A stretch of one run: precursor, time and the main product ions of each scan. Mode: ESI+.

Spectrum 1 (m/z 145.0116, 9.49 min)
[
121.991 (100)
122.039 (3)
123.986 (11)
131.988 (16)
145.013 (35)
]

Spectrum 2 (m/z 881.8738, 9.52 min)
[
99.918 (1)
207.176 (1)
311.356 (3)
312.357 (3)
313.358 (1)
487.336 (1)
870.222 (1)
877.924 (3)
878.923 (2)
881.872 (100)
]

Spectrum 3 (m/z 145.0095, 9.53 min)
[
103.978 (5)
121.988 (100)
123.001 (7)
123.991 (6)
131.976 (10)
145.012 (26)
]

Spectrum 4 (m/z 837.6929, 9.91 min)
[
311.299 (4)
312.304 (3)
313.309 (1)
833.740 (2)
834.744 (1)
837.695 (100)
]

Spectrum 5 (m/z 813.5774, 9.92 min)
[
311.299 (84)
312.308 (15)
419.229 (12)
435.259 (11)
447.225 (26)
461.240 (11)
534.270 (21)
535.279 (100)
536.283 (40)
813.581 (94)
]

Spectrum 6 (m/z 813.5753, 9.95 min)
[
311.297 (100)
312.300 (17)
419.229 (5)
434.246 (6)
435.259 (6)
447.224 (8)
534.268 (11)
535.277 (30)
536.279 (13)
813.574 (30)
]

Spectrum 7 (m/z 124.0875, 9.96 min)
[
79.048 (15)
100.951 (16)
122.083 (13)
124.089 (100)
]

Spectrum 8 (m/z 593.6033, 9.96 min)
[
164.093 (5)
165.092 (3)
282.279 (6)
309.329 (25)
310.313 (100)
311.316 (13)
327.340 (24)
328.342 (5)
593.601 (45)
]

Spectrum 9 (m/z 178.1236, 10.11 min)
[
91.053 (19)
124.082 (4)
136.087 (16)
150.101 (11)
162.087 (8)
178.124 (100)
]

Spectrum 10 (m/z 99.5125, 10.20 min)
[
79.998 (16)
87.003 (23)
87.952 (9)
88.004 (27)
88.050 (18)
88.125 (7)
96.010 (33)
96.896 (6)
97.010 (100)
97.075 (12)
]

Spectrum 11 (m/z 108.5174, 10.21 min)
[
85.006 (36)
86.006 (99)
87.005 (93)
88.006 (43)
96.009 (100)
96.033 (54)
97.009 (78)
98.007 (52)
102.013 (35)
106.013 (80)
]

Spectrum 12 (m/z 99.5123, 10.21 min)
[
78.996 (6)
87.003 (30)
88.004 (23)
90.946 (3)
90.959 (4)
92.946 (4)
96.010 (32)
97.010 (100)
98.006 (10)
]

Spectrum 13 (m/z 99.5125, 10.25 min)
[
85.117 (2)
87.004 (77)
87.066 (3)
87.966 (3)
88.005 (9)
88.028 (4)
90.947 (5)
96.009 (76)
97.010 (100)
98.007 (12)
]

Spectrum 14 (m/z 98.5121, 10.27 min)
[
77.998 (11)
86.006 (12)
86.941 (4)
87.004 (88)
88.956 (5)
89.986 (4)
90.950 (6)
95.011 (18)
96.009 (100)
97.010 (28)
]

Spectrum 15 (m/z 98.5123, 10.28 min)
[
86.006 (22)
87.005 (97)
88.025 (7)
90.950 (12)
96.011 (100)
97.011 (12)
]

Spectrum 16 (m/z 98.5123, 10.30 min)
[
79.018 (9)
87.004 (100)
88.020 (3)
90.945 (6)
95.011 (30)
96.010 (57)
]

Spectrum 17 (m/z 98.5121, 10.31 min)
[
86.007 (21)
87.003 (78)
87.074 (5)
88.953 (10)
95.012 (9)
96.008 (100)
]

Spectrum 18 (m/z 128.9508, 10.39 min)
[
88.967 (8)
91.955 (8)
107.947 (7)
114.971 (100)
119.011 (15)
125.956 (14)
128.952 (97)
]

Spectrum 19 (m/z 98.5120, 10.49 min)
[
77.996 (12)
86.005 (13)
87.004 (44)
95.011 (9)
96.010 (100)
]

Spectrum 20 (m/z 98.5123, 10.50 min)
[
79.085 (15)
86.007 (43)
87.004 (82)
95.010 (25)
96.008 (100)
]

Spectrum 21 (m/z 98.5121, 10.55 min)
[
74.951 (10)
78.000 (30)
86.004 (33)
87.005 (100)
88.953 (27)
95.016 (23)
96.010 (73)
]

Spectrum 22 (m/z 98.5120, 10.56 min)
[
77.001 (23)
78.000 (13)
86.010 (54)
87.002 (77)
90.948 (22)
96.011 (100)
96.078 (4)
]

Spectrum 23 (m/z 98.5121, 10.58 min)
[
78.001 (4)
86.005 (26)
87.004 (86)
88.007 (9)
90.946 (12)
93.007 (12)
95.014 (18)
96.010 (100)
]

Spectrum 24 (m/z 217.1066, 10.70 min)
[
113.966 (26)
129.971 (14)
146.968 (12)
150.972 (9)
151.944 (11)
173.079 (12)
175.981 (15)
183.978 (9)
193.946 (12)
217.105 (100)
]

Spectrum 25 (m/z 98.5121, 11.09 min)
[
77.999 (8)
86.005 (13)
87.004 (80)
90.949 (29)
95.010 (24)
96.010 (100)
]

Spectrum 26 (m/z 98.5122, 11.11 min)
[
86.000 (11)
86.932 (8)
86.986 (11)
87.004 (81)
90.945 (8)
95.011 (15)
95.952 (8)
96.010 (100)
96.052 (6)
]

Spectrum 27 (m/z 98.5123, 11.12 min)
[
87.004 (75)
88.955 (7)
95.011 (8)
96.010 (100)
]

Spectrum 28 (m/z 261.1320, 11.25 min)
[
135.114 (17)
143.017 (13)
206.886 (13)
222.050 (21)
237.947 (13)
237.967 (11)
239.881 (12)
254.958 (12)
259.123 (13)
261.136 (100)
]

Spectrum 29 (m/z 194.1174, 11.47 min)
[
87.044 (10)
135.041 (10)
150.088 (7)
171.968 (11)
175.096 (9)
175.142 (13)
188.028 (4)
194.120 (100)
]

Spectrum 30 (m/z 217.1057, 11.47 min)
[
114.026 (16)
118.968 (6)
215.085 (6)
217.106 (100)
]

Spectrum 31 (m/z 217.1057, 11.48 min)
[
80.950 (5)
97.968 (9)
125.018 (7)
154.993 (5)
156.954 (7)
194.091 (10)
210.952 (5)
217.106 (100)
]

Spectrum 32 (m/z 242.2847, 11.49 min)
[
85.062 (14)
118.066 (5)
139.075 (13)
145.107 (18)
242.281 (100)
]

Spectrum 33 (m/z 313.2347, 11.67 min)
[
79.053 (11)
118.076 (11)
121.968 (12)
123.090 (13)
125.073 (12)
139.075 (11)
254.238 (14)
299.068 (11)
311.226 (25)
313.232 (100)
]

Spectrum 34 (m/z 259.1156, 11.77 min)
[
79.054 (18)
160.935 (12)
169.049 (11)
202.882 (20)
226.891 (16)
247.932 (12)
257.312 (23)
259.114 (100)
]

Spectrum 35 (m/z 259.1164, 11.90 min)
[
198.902 (17)
259.116 (100)
]

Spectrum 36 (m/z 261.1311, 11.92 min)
[
95.085 (9)
131.963 (12)
226.890 (8)
230.874 (10)
231.903 (7)
259.265 (5)
261.129 (100)
]

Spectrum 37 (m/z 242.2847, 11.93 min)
[
226.183 (4)
242.286 (100)
]

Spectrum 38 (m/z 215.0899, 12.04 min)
[
122.030 (7)
126.098 (12)
196.146 (15)
197.159 (8)
215.088 (100)
]

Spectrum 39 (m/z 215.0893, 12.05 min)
[
151.938 (14)
170.155 (14)
215.091 (100)
]

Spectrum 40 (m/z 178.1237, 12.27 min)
[
91.055 (13)
119.049 (12)
120.053 (12)
178.121 (100)
]

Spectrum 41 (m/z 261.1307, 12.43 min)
[
206.868 (7)
226.899 (9)
227.872 (9)
231.900 (8)
245.232 (10)
261.128 (100)
]

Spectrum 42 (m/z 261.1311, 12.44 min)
[
196.922 (4)
227.889 (6)
254.891 (4)
259.119 (8)
261.130 (100)
]

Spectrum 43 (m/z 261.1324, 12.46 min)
[
188.950 (14)
200.862 (16)
207.872 (17)
208.884 (11)
228.917 (7)
261.134 (100)
]

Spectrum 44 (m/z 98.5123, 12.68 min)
[
86.007 (19)
87.005 (82)
87.948 (6)
90.946 (5)
95.012 (8)
96.011 (100)
]

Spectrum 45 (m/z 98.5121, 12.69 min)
[
78.002 (8)
78.998 (9)
86.007 (4)
87.004 (29)
90.947 (5)
95.010 (4)
96.010 (100)
96.983 (4)
97.010 (21)
]

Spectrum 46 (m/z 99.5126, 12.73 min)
[
82.993 (6)
87.004 (67)
88.005 (22)
96.010 (100)
97.009 (43)
98.007 (13)
]

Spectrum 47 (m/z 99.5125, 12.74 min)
[
74.938 (3)
87.005 (39)
88.003 (8)
90.947 (4)
92.946 (6)
96.009 (57)
97.010 (100)
98.006 (8)
]

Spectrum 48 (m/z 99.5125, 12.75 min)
[
87.005 (82)
88.004 (15)
88.100 (14)
95.893 (9)
96.011 (100)
96.081 (7)
97.010 (74)
97.951 (8)
]

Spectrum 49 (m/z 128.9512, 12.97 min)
[
84.044 (66)
104.949 (100)
114.970 (77)
115.972 (57)
]

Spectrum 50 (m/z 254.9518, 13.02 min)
[
168.932 (14)
169.934 (25)
183.916 (12)
201.920 (26)
201.945 (14)
206.927 (10)
213.926 (100)
231.938 (69)
236.938 (14)
237.014 (10)
]

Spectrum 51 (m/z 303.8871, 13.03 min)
[
180.890 (37)
181.899 (20)
190.884 (25)
198.904 (31)
208.882 (20)
215.904 (31)
224.902 (24)
226.895 (100)
253.882 (38)
280.866 (26)
]

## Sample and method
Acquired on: maXis
Run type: blank
Method: RP C18 LC-MS/MS positive, maXis qTOF
Data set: AMG 500 antibiotics 09222016
Tags: Fecal, American Gut, antibiotic
MassIVE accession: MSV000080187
